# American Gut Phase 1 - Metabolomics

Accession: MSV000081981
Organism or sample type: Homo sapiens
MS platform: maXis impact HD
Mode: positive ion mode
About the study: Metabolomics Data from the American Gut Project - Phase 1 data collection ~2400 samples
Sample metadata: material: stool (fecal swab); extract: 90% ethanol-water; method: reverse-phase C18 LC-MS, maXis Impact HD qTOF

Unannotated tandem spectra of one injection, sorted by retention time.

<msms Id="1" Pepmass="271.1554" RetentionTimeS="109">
<mz>87.042 89.057 90.061 103.036 103.073 121.083 131.067 133.083 134.090 147.061 151.093 163.094 177.111 191.082 207.121 235.117 239.144 253.125 254.126 255.126</mz>
<i>36 145 24 281 58 92 72 234 29 47 34 26 22 37 359 164 36 1000 90 27</i>
</msms>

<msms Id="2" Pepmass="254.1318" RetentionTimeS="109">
<mz>87.041 89.058 90.060 103.037 104.039 107.067 119.066 121.084 122.088 131.068 132.071 133.083 134.088 147.063 151.094 163.098 177.112 191.089 207.121 208.122 235.113 239.148</mz>
<i>123 373 44 568 34 27 26 213 21 178 26 555 34 74 29 33 43 49 460 45 54 1000</i>
</msms>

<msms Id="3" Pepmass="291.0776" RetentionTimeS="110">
<mz>75.062 85.026 109.082 130.086 132.060 136.077 155.083 173.113 177.043 182.073 190.008 201.117 203.046 207.057 234.073 240.919 261.076 265.093 266.101 289.043 289.089 291.082</mz>
<i>59 55 81 65 57 63 57 63 93 59 79 61 71 123 63 73 71 71 67 63 1000 453</i>
</msms>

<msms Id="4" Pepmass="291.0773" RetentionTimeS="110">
<mz>148.049 154.121 160.133 167.077 174.039 177.042 183.068 203.057 205.125 206.925 207.053 221.013 222.072 231.082 232.084 237.975 239.026 267.071 267.977 288.243 289.086 291.078</mz>
<i>78 84 132 90 108 96 126 90 99 108 261 114 75 117 141 90 78 99 93 96 886 1000</i>
</msms>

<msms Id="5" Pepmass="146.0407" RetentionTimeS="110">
<mz>100.992 104.029 113.032 116.944 117.067 124.019 126.042 128.044 133.012 133.032 135.047 146.038</mz>
<i>135 182 206 112 141 94 941 165 165 424 518 1000</i>
</msms>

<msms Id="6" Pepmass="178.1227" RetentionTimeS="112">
<mz>101.000 119.049 125.001 128.950 130.999 148.996 155.000 172.952 178.119</mz>
<i>114 174 48 69 60 78 75 60 1000</i>
</msms>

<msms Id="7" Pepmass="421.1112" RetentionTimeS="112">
<mz>102.049 107.910 193.045 210.009 238.073 245.916 260.123 290.864 299.943 302.998 325.800 331.124 331.217 338.802 349.158 367.876 368.941 369.917 387.105 403.191 419.169 421.113</mz>
<i>53 89 89 81 67 64 87 56 101 75 47 73 78 59 45 53 64 101 47 50 61 1000</i>
</msms>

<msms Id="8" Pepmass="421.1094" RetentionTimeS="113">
<mz>81.013 148.058 205.071 207.116 220.932 227.204 264.131 276.120 277.114 288.122 289.013 291.068 294.805 298.876 299.068 305.968 327.936 359.939 367.143 375.168 403.176 421.110</mz>
<i>67 72 70 64 72 62 62 59 108 64 77 70 72 62 77 80 67 62 111 62 85 1000</i>
</msms>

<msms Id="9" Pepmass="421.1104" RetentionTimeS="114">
<mz>183.028 183.102 187.078 192.999 212.046 236.998 243.111 247.042 262.122 265.099 291.093 292.982 293.105 330.159 362.106 377.167 380.077 383.157 386.013 397.990 414.026 421.112</mz>
<i>99 133 75 72 89 82 113 82 72 72 78 78 126 102 82 82 113 89 82 102 99 1000</i>
</msms>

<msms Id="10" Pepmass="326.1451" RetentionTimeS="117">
<mz>135.028 136.073 154.095 166.051 178.070 179.074 182.076 192.955 193.106 197.059 213.121 218.962 222.093 223.102 224.076 235.120 253.067 262.128 280.137 303.104 324.163 326.141</mz>
<i>115 79 101 96 1000 175 162 93 90 101 142 134 236 104 381 88 121 79 142 99 680 605</i>
</msms>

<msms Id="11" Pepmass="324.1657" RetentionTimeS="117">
<mz>86.094 123.065 136.060 142.087 146.873 162.073 178.071 182.082 190.998 222.095 238.121 239.070 249.021 278.102 302.040 305.110 305.142 306.098 319.053 322.038 322.151 324.165</mz>
<i>37 46 38 54 45 81 159 46 37 76 55 37 38 62 42 41 46 55 47 46 142 1000</i>
</msms>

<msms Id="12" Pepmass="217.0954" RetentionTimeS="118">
<mz>88.951 97.012 110.071 121.026 128.063 130.045 132.084 136.040 151.077 155.058 156.082 170.119 172.993 199.083 204.037 205.077 211.066 213.107</mz>
<i>609 783 892 457 696 565 739 913 696 478 1000 435 652 761 696 544 435 348</i>
</msms>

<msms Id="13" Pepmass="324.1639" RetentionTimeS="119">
<mz>137.062 159.080 163.033 166.099 196.012 222.095 225.124 229.123 238.130 262.078 265.178 272.998 280.173 294.058 295.057 296.060 305.062 321.050 322.082 322.132 322.166 324.166</mz>
<i>59 64 68 68 70 153 68 62 223 60 79 60 64 57 76 55 57 57 53 144 132 1000</i>
</msms>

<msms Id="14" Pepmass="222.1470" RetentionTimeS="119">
<mz>96.050 121.099 122.092 135.046 144.980 149.071 174.114 176.074 178.132 185.098 199.997 205.189 207.034 222.145</mz>
<i>74 71 342 68 77 86 65 62 115 89 65 159 103 1000</i>
</msms>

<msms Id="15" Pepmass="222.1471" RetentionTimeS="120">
<mz>99.028 117.056 121.097 122.098 123.098 131.002 136.033 139.012 140.031 144.061 153.046 157.062 161.996 167.104 180.985 187.095 205.039 222.149</mz>
<i>84 174 74 201 86 54 47 145 61 44 69 69 88 69 59 66 66 1000</i>
</msms>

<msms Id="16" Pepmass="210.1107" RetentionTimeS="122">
<mz>96.042 128.981 133.078 150.090 153.050 163.971 175.125 186.095 186.968 196.117 210.111</mz>
<i>104 95 76 49 52 89 73 98 83 95 1000</i>
</msms>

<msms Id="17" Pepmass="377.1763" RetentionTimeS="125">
<mz>91.053 136.071 137.064 153.070 176.054 192.001 196.134 202.034 235.157 249.012 274.062 280.153 287.101 308.010 328.140 330.174 331.189 340.102 343.251 359.178 375.186 377.177</mz>
<i>88 70 70 70 83 80 85 88 93 80 75 70 80 109 90 83 103 72 96 90 90 1000</i>
</msms>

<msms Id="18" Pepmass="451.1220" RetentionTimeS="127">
<mz>142.934 176.079 195.047 197.062 205.078 213.123 221.000 259.150 269.996 331.171 332.169 333.834 337.187 356.060 359.262 361.682 390.418 414.126 430.200 449.119 449.229 451.120</mz>
<i>75 75 85 73 75 85 97 87 80 177 102 121 73 75 92 80 92 77 131 107 116 1000</i>
</msms>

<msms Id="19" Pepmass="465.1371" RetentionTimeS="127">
<mz>107.068 110.055 140.067 200.091 211.058 218.057 223.056 230.033 233.082 239.166 267.121 269.095 289.923 306.143 328.011 333.100 371.190 409.162 441.025 448.237 463.164 465.131</mz>
<i>65 65 65 98 71 130 101 73 76 68 106 90 82 71 117 68 79 133 95 73 71 1000</i>
</msms>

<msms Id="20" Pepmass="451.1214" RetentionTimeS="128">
<mz>146.969 173.997 174.055 181.035 181.091 211.112 250.141 256.043 263.204 264.093 277.033 310.160 320.128 331.166 331.213 363.079 386.148 389.204 409.208 410.729 449.039 451.122</mz>
<i>53 51 76 57 67 53 78 71 53 57 65 57 53 129 67 65 71 59 55 69 53 1000</i>
</msms>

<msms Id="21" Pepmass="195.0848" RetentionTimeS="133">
<mz>107.068 129.101 135.043 137.964 138.064 139.061 149.096 151.036 170.968 195.085</mz>
<i>52 24 83 42 213 36 34 45 57 1000</i>
</msms>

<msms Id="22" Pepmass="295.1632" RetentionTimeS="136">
<mz>83.050 87.099 89.058 102.067 113.087 118.062 126.055 130.066 135.067 136.073 151.084 158.056 158.998 163.081 195.109 196.113 197.128 199.183 278.105 279.166 293.154 295.161</mz>
<i>61 57 65 75 65 65 97 65 61 195 61 67 107 75 247 91 81 67 81 69 120 1000</i>
</msms>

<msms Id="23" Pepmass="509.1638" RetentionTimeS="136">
<mz>150.056 195.060 227.147 245.092 285.015 306.087 329.197 335.133 349.183 371.115 383.219 423.103 450.993 461.090 473.988 490.196 500.353 506.177 506.227 506.892 507.155 509.160</mz>
<i>107 99 88 94 126 86 107 96 131 86 83 86 86 107 91 120 83 139 120 91 107 1000</i>
</msms>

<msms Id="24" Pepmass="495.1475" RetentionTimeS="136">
<mz>151.033 188.056 205.087 209.089 212.979 249.154 287.147 316.048 337.104 338.680 343.032 364.912 375.197 396.211 415.188 436.960 458.167 479.163 493.124 493.188 493.225 495.144</mz>
<i>65 38 38 43 35 35 39 33 62 34 53 35 66 32 54 39 40 45 83 40 101 1000</i>
</msms>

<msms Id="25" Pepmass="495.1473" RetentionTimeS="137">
<mz>81.030 112.953 116.066 142.124 150.077 189.138 227.012 245.059 247.120 254.103 272.096 352.190 354.163 375.195 379.096 390.153 400.116 448.127 493.131 493.179 493.222 495.148</mz>
<i>30 39 26 28 27 30 29 27 28 47 27 32 27 75 36 31 29 32 57 31 55 1000</i>
</msms>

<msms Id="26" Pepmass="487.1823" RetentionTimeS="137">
<mz>107.097 137.025 145.007 175.061 181.032 233.067 245.079 277.091 301.053 305.088 306.175 347.050 349.190 393.208 394.217 395.208 407.132 409.175 421.158 465.953 485.184 487.181</mz>
<i>83 83 81 108 134 78 113 97 102 86 83 94 121 1000 220 99 78 169 105 105 97 441</i>
</msms>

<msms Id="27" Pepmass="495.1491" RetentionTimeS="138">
<mz>141.024 142.936 191.068 239.078 239.115 259.104 261.111 265.126 375.205 376.213 377.697 385.068 402.152 403.166 406.159 451.906 464.818 466.485 492.228 493.182 493.229 495.149</mz>
<i>17 43 18 18 18 27 24 20 77 21 18 26 23 28 17 17 17 23 23 42 36 1000</i>
</msms>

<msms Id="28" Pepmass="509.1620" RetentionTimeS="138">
<mz>96.079 122.093 131.004 151.031 164.073 221.142 238.128 272.050 286.278 296.990 339.164 362.182 368.200 381.206 393.207 412.983 429.170 461.030 462.094 493.127 507.198 509.168</mz>
<i>60 60 64 99 66 86 62 78 64 62 60 97 70 70 64 72 72 64 87 70 113 1000</i>
</msms>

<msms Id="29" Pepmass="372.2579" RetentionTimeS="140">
<mz>84.040 89.058 103.037 133.084 149.108 183.075 193.064 196.073 199.098 209.045 225.159 259.017 282.907 327.202 328.201 337.157 341.169 351.153 353.167 354.132 362.125 372.256</mz>
<i>76 110 129 245 69 88 122 67 69 96 165 88 67 957 294 139 263 157 69 84 118 1000</i>
</msms>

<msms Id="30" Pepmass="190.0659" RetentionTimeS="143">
<mz>97.929 100.977 103.037 104.027 126.041 139.051 144.043 145.013 146.017 146.039 146.066 148.058 152.057 153.064 159.028 159.054 161.062 163.024 168.050 179.042 181.036 190.066</mz>
<i>27 16 20 15 139 117 34 50 13 25 18 149 38 18 13 25 292 40 64 18 25 1000</i>
</msms>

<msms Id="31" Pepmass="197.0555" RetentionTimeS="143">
<mz>100.964 120.022 120.078 124.070 126.039 139.048 146.038 148.022 148.053 151.071 154.122 155.047 164.028 164.065 168.053 169.085 173.023 177.041 178.084 180.099 185.059 197.055</mz>
<i>20 36 25 38 38 32 138 30 52 24 35 24 24 35 260 26 42 24 20 23 22 1000</i>
</msms>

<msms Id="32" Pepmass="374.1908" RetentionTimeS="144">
<mz>87.044 89.058 103.036 103.071 121.084 131.067 133.084 147.063 163.094 191.089 235.115 236.119 251.145 279.141 309.153 310.160 319.135 327.168 355.159 356.160 372.185 374.195</mz>
<i>84 119 1000 150 60 78 112 265 93 232 332 56 57 278 597 89 334 69 938 234 249 56</i>
</msms>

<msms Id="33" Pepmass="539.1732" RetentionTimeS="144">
<mz>149.017 182.112 198.075 201.088 248.942 273.001 303.104 303.140 319.148 337.138 346.186 380.451 409.154 419.221 420.237 437.231 439.228 462.122 518.292 536.252 537.201 539.172</mz>
<i>31 28 27 27 30 28 34 78 38 27 31 29 29 154 28 59 39 30 32 46 28 1000</i>
</msms>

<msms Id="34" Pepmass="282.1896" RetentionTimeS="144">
<mz>89.057 123.115 133.082 139.084 144.084 148.072 153.054 159.065 165.119 170.022 177.113 188.072 206.061 212.868 230.118 240.304 253.040 265.119 265.162 272.076 272.129 282.187</mz>
<i>600 81 277 81 98 81 92 78 84 81 153 84 81 118 115 95 78 78 346 86 104 1000</i>
</msms>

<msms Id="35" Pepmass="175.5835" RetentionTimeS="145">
<mz>86.001 87.041 98.093 99.092 103.027 115.049 128.106 131.007 132.102 134.936 139.068 144.098 153.023 153.081 154.034 154.070 154.081 158.002 158.962 163.014 163.032 168.088</mz>
<i>71 41 167 49 55 46 37 63 46 43 144 46 49 1000 49 43 49 37 48 69 66 43</i>
</msms>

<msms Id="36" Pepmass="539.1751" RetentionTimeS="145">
<mz>126.950 152.061 195.059 249.034 261.020 287.145 303.144 309.128 397.126 397.305 419.225 420.216 437.232 438.237 439.239 452.923 459.217 536.168 536.260 537.202 537.261 539.174</mz>
<i>17 26 24 14 15 18 19 19 15 24 177 18 33 20 36 17 15 14 17 22 22 1000</i>
</msms>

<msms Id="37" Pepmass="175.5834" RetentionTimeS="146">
<mz>81.030 84.081 84.956 88.038 89.057 98.093 123.041 130.064 133.930 139.067 152.841 153.082 154.081 162.009 162.031 163.017 163.057 168.064 169.073</mz>
<i>39 77 46 34 38 37 47 84 47 210 41 1000 173 34 46 110 35 35 45</i>
</msms>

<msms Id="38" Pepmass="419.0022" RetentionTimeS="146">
<mz>84.079 163.013 180.980 182.992 198.990 200.991 208.163 219.015 237.023 238.981 240.983 254.946 272.955 303.136 308.004 309.004 326.988 327.983 344.982 391.217 416.987 419.003</mz>
<i>60 74 58 59 56 107 39 78 55 120 74 53 43 43 53 86 85 145 54 39 45 1000</i>
</msms>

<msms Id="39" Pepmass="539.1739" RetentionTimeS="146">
<mz>122.074 145.005 227.098 232.109 237.027 327.981 341.076 350.030 380.340 405.141 418.978 419.225 420.226 435.213 437.238 439.246 440.244 519.188 536.230 537.082 537.206 539.173</mz>
<i>22 16 16 16 28 16 18 17 17 22 18 94 24 18 34 43 31 29 21 21 37 1000</i>
</msms>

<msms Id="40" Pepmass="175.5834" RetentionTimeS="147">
<mz>98.094 115.029 119.085 129.109 130.061 135.002 139.065 144.065 152.861 153.035 153.081 154.079 156.068 159.077 160.039 162.007 163.016 168.014</mz>
<i>42 55 37 41 50 49 160 88 39 37 1000 78 57 36 50 49 156 41</i>
</msms>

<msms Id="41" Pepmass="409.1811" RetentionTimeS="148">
<mz>116.068 119.087 126.055 152.110 161.048 205.088 207.049 207.129 213.075 221.136 239.090 251.082 255.103 295.106 305.939 321.131 329.141 371.698 387.102 391.040 407.187 409.182</mz>
<i>10 14 11 18 11 32 14 11 26 12 11 20 10 11 13 14 14 10 11 11 299 1000</i>
</msms>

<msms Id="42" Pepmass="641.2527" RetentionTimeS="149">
<mz>89.057 133.084 156.009 177.110 271.029 371.226 372.229 373.233</mz>
<i>199 219 128 121 136 1000 188 34</i>
</msms>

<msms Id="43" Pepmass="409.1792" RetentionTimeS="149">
<mz>277.097 349.180 350.185 407.187 409.181</mz>
<i>23 106 28 1000 649</i>
</msms>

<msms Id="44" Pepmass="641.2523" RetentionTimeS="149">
<mz>89.057 133.083 134.086 156.010 177.110 221.136 271.030 327.202 371.226 372.229 373.234</mz>
<i>150 205 22 75 80 27 105 25 1000 187 20</i>
</msms>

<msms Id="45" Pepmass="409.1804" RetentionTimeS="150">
<mz>349.181 407.187 409.185</mz>
<i>120 1000 122</i>
</msms>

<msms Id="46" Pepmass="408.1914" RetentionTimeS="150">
<mz>349.182 350.185 408.191</mz>
<i>522 85 1000</i>
</msms>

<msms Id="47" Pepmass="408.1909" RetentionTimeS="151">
<mz>349.183 350.184 408.191</mz>
<i>561 92 1000</i>
</msms>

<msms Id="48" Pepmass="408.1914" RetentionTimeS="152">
<mz>349.183 350.184 408.191</mz>
<i>505 73 1000</i>
</msms>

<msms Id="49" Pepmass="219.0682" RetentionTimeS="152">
<mz>95.025 125.018 125.983 126.047 136.070 139.051 146.042 148.030 159.040 161.063 163.058 168.054 171.080 180.058 181.058 189.046 190.031 190.065 191.073 196.953 202.057 219.069</mz>
<i>32 43 26 33 27 77 161 45 38 84 25 216 24 24 26 40 32 341 49 26 30 1000</i>
</msms>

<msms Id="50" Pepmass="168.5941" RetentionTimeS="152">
<mz>84.077 84.110 104.028 114.123 117.056 118.845 120.978 126.970 137.963 143.060 144.068 151.022 155.948 156.993 160.091 161.092 163.021</mz>
<i>128 362 262 248 454 291 206 206 156 461 773 163 284 227 1000 404 241</i>
</msms>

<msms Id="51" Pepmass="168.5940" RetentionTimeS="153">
<mz>82.908 86.095 90.090 112.108 117.054 125.983 126.973 128.961 133.066 133.086 141.008 141.126 144.063 147.085 150.050 150.977 151.014 154.035 157.035 160.089 161.088 167.012</mz>
<i>153 143 204 219 122 122 117 184 158 173 117 128 148 255 138 163 326 163 184 1000 173 153</i>
</msms>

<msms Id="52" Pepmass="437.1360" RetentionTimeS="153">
<mz>167.081 191.089 201.069 206.061 221.064 241.066 241.114 247.092 249.090 263.096 277.095 341.105 347.122 351.038 362.127 373.212 375.168 401.942 418.157 425.691 435.223 437.134</mz>
<i>46 52 61 47 81 49 78 46 70 72 50 46 49 46 46 49 49 55 49 64 1000 928</i>
</msms>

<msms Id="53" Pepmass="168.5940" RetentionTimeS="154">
<mz>84.957 103.027 111.077 112.107 114.126 136.977 139.980 140.142 143.059 143.968 144.058 145.001 147.081 151.012 152.025 153.038 160.091 161.091 162.009 163.018</mz>
<i>278 216 179 568 333 154 148 173 179 167 167 148 352 173 161 173 1000 265 148 753</i>
</msms>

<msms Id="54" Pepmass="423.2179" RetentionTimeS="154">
<mz>305.154 363.162 364.168 421.167 423.218</mz>
<i>30 153 26 1000 141</i>
</msms>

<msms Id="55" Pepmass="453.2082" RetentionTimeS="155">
<mz>126.125 132.066 161.004 181.070 183.066 196.105 227.108 238.126 239.116 251.069 260.105 269.282 271.028 273.141 277.093 295.097 306.107 363.158 409.176 451.211 451.328 453.208</mz>
<i>6 7 7 8 6 7 15 6 7 14 7 6 7 7 8 8 9 7 17 166 7 1000</i>
</msms>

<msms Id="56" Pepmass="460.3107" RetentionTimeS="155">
<mz>87.040 89.056 125.013 133.083 134.089 177.110 193.063 195.066 221.144 227.063 227.099 254.061 327.192 392.393 395.186 415.252 416.258 417.260 439.209 458.175 458.209 460.311</mz>
<i>27 100 20 104 19 45 53 23 46 23 54 19 26 19 32 420 68 21 99 19 35 1000</i>
</msms>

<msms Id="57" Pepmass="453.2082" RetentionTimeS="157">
<mz>393.208 394.210 451.213 453.210</mz>
<i>117 22 1000 153</i>
</msms>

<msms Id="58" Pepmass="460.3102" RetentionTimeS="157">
<mz>89.057 102.054 117.068 127.954 133.085 177.110 208.073 229.117 237.103 249.145 263.099 277.088 320.148 366.134 395.189 415.250 416.258 439.209 440.208 441.204 442.238 460.311</mz>
<i>74 20 21 22 64 100 18 18 18 19 19 19 19 23 20 501 52 101 21 23 19 1000</i>
</msms>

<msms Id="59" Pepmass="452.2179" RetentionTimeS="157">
<mz>393.209 394.211 452.218</mz>
<i>642 126 1000</i>
</msms>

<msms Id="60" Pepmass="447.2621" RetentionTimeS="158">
<mz>87.042 89.058 103.037 131.068 133.083 147.063 175.095 177.110 191.089 207.121 221.138 235.116 279.141 323.169 383.223 385.205 393.208 411.222 429.233 430.235 431.239 447.263</mz>
<i>71 218 349 61 269 84 57 153 77 30 49 92 33 29 50 25 129 36 1000 255 46 126</i>
</msms>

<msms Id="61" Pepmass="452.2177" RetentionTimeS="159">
<mz>393.208 394.210 452.217</mz>
<i>613 108 1000</i>
</msms>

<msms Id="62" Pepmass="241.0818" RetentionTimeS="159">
<mz>103.035 113.031 115.005 133.032 134.049 139.048 140.025 146.041 148.055 153.015 159.028 161.059 168.052 177.039 180.067 181.058 183.076 190.066 194.979 203.073 212.079 241.081</mz>
<i>97 50 47 50 47 69 46 151 42 43 42 79 189 44 47 88 42 179 58 97 140 1000</i>
</msms>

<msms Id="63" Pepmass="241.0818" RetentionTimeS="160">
<mz>133.016 133.085 139.047 146.039 151.109 155.045 160.059 161.060 163.027 168.051 170.085 178.080 181.066 185.965 190.030 190.067 203.075 215.079 217.085 218.080 223.052 241.082</mz>
<i>91 135 76 122 91 161 94 174 112 325 96 81 94 91 94 177 177 94 89 161 73 1000</i>
</msms>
